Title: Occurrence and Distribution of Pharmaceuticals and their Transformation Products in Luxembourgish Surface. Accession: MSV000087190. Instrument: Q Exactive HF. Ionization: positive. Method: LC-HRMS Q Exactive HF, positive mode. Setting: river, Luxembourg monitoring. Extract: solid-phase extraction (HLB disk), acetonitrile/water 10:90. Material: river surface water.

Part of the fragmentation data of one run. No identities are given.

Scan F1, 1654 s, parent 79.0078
61.0109 (int. 35)
62.0187 (int. 9)
62.9901 (int. 4)
63.9979 (int. 100)

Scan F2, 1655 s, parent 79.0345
61.0108 (int. 35)
62.0187 (int. 9)
62.9901 (int. 4)
63.9979 (int. 100)

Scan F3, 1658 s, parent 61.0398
61.0109 (int. 83)
61.0287 (int. 17)
61.0399 (int. 100)
61.0650 (int. 28)
61.0781 (int. 4)
61.0844 (int. 27)

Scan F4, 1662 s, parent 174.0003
80.9451 (int. 1)
112.0477 (int. 1)
116.9664 (int. 12)
117.9663 (int. 4)
130.9821 (int. 7)
131.9535 (int. 5)
131.9817 (int. 7)
132.0810 (int. 3)
144.9977 (int. 2)
145.9972 (int. 7)
156.0736 (int. 1)
157.9971 (int. 4)
159.0134 (int. 13)
159.9851 (int. 9)
160.0141 (int. 100)

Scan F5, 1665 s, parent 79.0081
61.0109 (int. 35)
62.0187 (int. 9)
62.9901 (int. 4)
63.9979 (int. 100)

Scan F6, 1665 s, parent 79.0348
61.0108 (int. 35)
62.0187 (int. 8)
62.9901 (int. 3)
63.9979 (int. 100)

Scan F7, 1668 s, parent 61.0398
58.9788 (int. 1)
61.0399 (int. 100)

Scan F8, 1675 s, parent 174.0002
80.9451 (int. 1)
116.9663 (int. 12)
117.9662 (int. 5)
130.9820 (int. 8)
131.9534 (int. 6)
131.9816 (int. 7)
132.0809 (int. 3)
144.9976 (int. 3)
145.9971 (int. 7)
156.0737 (int. 1)
157.9969 (int. 4)
159.0134 (int. 13)
159.9849 (int. 9)
160.0141 (int. 100)

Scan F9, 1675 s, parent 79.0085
61.0109 (int. 35)
62.0187 (int. 9)
62.9901 (int. 3)
63.9979 (int. 100)

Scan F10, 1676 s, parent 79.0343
61.0108 (int. 35)
62.0187 (int. 8)
62.9901 (int. 4)
63.9979 (int. 100)

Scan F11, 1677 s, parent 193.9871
67.0588 (int. 37)
98.0092 (int. 38)
108.0895 (int. 38)
135.0444 (int. 100)
138.1278 (int. 66)
147.9695 (int. 60)
149.0600 (int. 73)
161.9733 (int. 40)
165.9883 (int. 86)
166.1230 (int. 88)

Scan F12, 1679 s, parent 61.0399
61.0109 (int. 91)
61.0287 (int. 19)
61.0399 (int. 100)
61.0650 (int. 29)
61.0844 (int. 31)
